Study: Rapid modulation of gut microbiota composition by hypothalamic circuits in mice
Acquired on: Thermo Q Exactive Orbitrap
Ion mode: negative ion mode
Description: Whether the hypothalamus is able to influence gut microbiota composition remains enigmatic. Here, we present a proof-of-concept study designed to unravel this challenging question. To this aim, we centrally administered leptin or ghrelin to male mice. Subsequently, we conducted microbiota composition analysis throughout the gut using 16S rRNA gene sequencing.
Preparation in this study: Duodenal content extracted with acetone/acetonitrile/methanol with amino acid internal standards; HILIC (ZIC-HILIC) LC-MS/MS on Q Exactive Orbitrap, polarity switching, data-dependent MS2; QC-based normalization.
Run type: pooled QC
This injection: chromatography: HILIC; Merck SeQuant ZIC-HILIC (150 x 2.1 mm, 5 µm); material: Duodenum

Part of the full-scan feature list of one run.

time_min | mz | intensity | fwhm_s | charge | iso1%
4.39 | 439.1613 | 1.2e5 | 26 | - | -
4.39 | 186.0781 | 1.2e5 | 16 | - | -
4.39 | 511.2549 | 1.2e5 | 29 | - | -
4.39 | 255.0569 | 1.1e5 | 13 | - | -
4.39 | 521.2386 | 1.1e5 | 13 | - | -
4.39 | 183.0051 | 9.9e4 | 23 | - | -
4.39 | 183.0010 | 9.7e4 | 13 | - | -
4.39 | 771.5215 | 7.3e4 | 19 | - | -
4.39 | 377.1459 | 7.2e4 | 13 | - | -
4.39 | 112.9827 | 5.4e4 | 94 | - | -
4.39 | 318.1462 | 5.3e4 | 13 | - | -
4.39 | 122.0262 | 5.3e4 | 26 | - | -
4.39 | 170.0550 | 4.8e4 | 42 | - | -
4.39 | 146.0372 | 4.6e4 | 81 | - | -
4.39 | 187.0986 | 4.6e4 | 65 | - | -
4.39 | 154.0270 | 4.2e4 | 42 | - | -
4.39 | 229.0882 | 4.1e4 | 172 | - | -
4.39 | 151.0161 | 3.0e4 | 32 | - | -
4.39 | 120.0217 | 2.1e4 | 62 | - | -
4.44 | 218.0674 | 4.5e5 | 19 | - | -
4.44 | 773.5370 | 3.3e5 | 26 | 1 | 54
4.44 | 118.9054 | 7.6e4 | 55 | - | -
4.44 | 251.0597 | 7.2e4 | 19 | - | -
4.44 | 376.1190 | 6.5e4 | 16 | - | -
4.44 | 761.5369 | 5.2e4 | 23 | - | -
4.44 | 139.0161 | 5.1e4 | 19 | - | -
4.44 | 223.0467 | 4.8e4 | 22 | - | -
4.44 | 328.1516 | 4.2e4 | 42 | - | -
4.44 | 171.0787 | 4.0e4 | 88 | - | -
4.44 | 545.2774 | 3.8e4 | 19 | - | -
4.44 | 487.2370 | 2.7e4 | 23 | - | -
4.49 | 554.3166 | 6.7e5 | 19 | 1 | 30
4.49 | 745.5038 | 4.4e5 | 26 | 1 | 45
4.49 | 130.0523 | 1.7e5 | 29 | - | -
4.49 | 422.1529 | 1.0e5 | 16 | - | -
4.49 | 351.1160 | 9.6e4 | 23 | - | -
4.49 | 324.0966 | 8.5e4 | 26 | - | -
4.49 | 395.1343 | 7.8e4 | 19 | - | -
4.49 | 135.0214 | 7.6e4 | 32 | - | -
4.49 | 410.1762 | 5.4e4 | 13 | - | -
4.49 | 158.0469 | 4.9e4 | 16 | - | -
4.49 | 137.0255 | 4.2e4 | 68 | - | -
4.49 | 149.9891 | 3.9e4 | 29 | - | -
4.49 | 79.9563 | 2.5e4 | 23 | - | -
4.55 | 273.0201 | 6.2e5 | 55 | 1 | 8
4.55 | 288.1201 | 3.1e5 | 19 | 1 | 11
4.55 | 198.0275 | 2.3e5 | 13 | - | -
4.55 | 337.0390 | 1.8e5 | 32 | - | -
4.55 | 156.0313 | 1.6e5 | 16 | - | -
4.55 | 330.0243 | 1.5e5 | 23 | - | -
4.55 | 359.1575 | 1.5e5 | 16 | - | -
4.55 | 270.1457 | 1.2e5 | 13 | - | -
4.55 | 255.0097 | 1.1e5 | 49 | - | -
4.55 | 371.1938 | 1.1e5 | 19 | - | -
4.55 | 776.5546 | 7.6e4 | 26 | - | -
4.55 | 306.1228 | 6.5e4 | 16 | - | -
4.55 | 96.9610 | 6.4e4 | 78 | - | -
4.55 | 143.0361 | 5.1e4 | 19 | - | -
4.55 | 326.0943 | 4.3e4 | 19 | - | -
4.55 | 335.1351 | 4.0e4 | 36 | - | -
4.55 | 127.0049 | 3.0e4 | 65 | - | -
4.60 | 180.9822 | 3.5e5 | 16 | - | -
4.60 | 282.0665 | 2.0e5 | 16 | - | -
4.60 | 241.0582 | 1.4e5 | 13 | - | -
4.60 | 289.0150 | 1.1e5 | 45 | - | -
4.60 | 401.1458 | 1.1e5 | 19 | - | -
4.60 | 203.0195 | 1.1e5 | 19 | - | -
4.60 | 94.0054 | 1.0e5 | 238 | - | -
4.60 | 191.0026 | 5.2e4 | 13 | - | -
4.60 | 376.1439 | 5.0e4 | 26 | - | -
4.60 | 126.9304 | 4.0e4 | 110 | - | -
4.60 | 128.9304 | 2.6e4 | 29 | - | -
4.65 | 533.1654 | 2.2e5 | 23 | 1 | 24
4.65 | 241.0470 | 1.1e5 | 19 | - | -
4.65 | 290.0815 | 6.5e4 | 23 | - | -
4.65 | 89.0278 | 4.5e4 | 19 | - | -
4.65 | 120.0396 | 3.2e4 | 29 | - | -
4.65 | 503.1555 | 2.9e4 | 13 | - | -
4.71 | 131.0362 | 5.8e5 | 29 | - | -
4.71 | 239.0775 | 4.2e5 | 26 | - | -
4.71 | 66.0097 | 4.1e5 | 68 | - | -
4.71 | 83.0255 | 3.2e5 | 55 | - | -
4.71 | 228.9851 | 2.4e5 | 117 | - | -
4.71 | 228.9826 | 2.2e5 | 290 | - | -
4.71 | 113.0257 | 2.0e5 | 26 | - | -
4.71 | 255.0723 | 1.9e5 | 29 | - | -
4.71 | 276.9888 | 1.6e5 | 23 | - | -
4.71 | 263.0383 | 1.4e5 | 23 | - | -
4.71 | 132.0315 | 1.3e5 | 23 | - | -
4.71 | 296.0811 | 1.2e5 | 32 | - | -
4.71 | 84.0096 | 1.2e5 | 52 | - | -
4.71 | 278.9857 | 1.0e5 | 19 | - | -
4.71 | 100.0049 | 9.7e4 | 49 | - | -
4.71 | 101.0254 | 9.4e4 | 29 | - | -
4.71 | 240.0645 | 7.8e4 | 13 | - | -
4.71 | 308.0810 | 7.0e4 | 29 | - | -
4.71 | 499.2729 | 7.0e4 | 32 | - | -
4.71 | 88.0045 | 5.3e4 | 55 | - | -
4.71 | 218.0132 | 5.2e4 | 29 | - | -
4.71 | 136.8929 | 5.0e4 | 45 | - | -
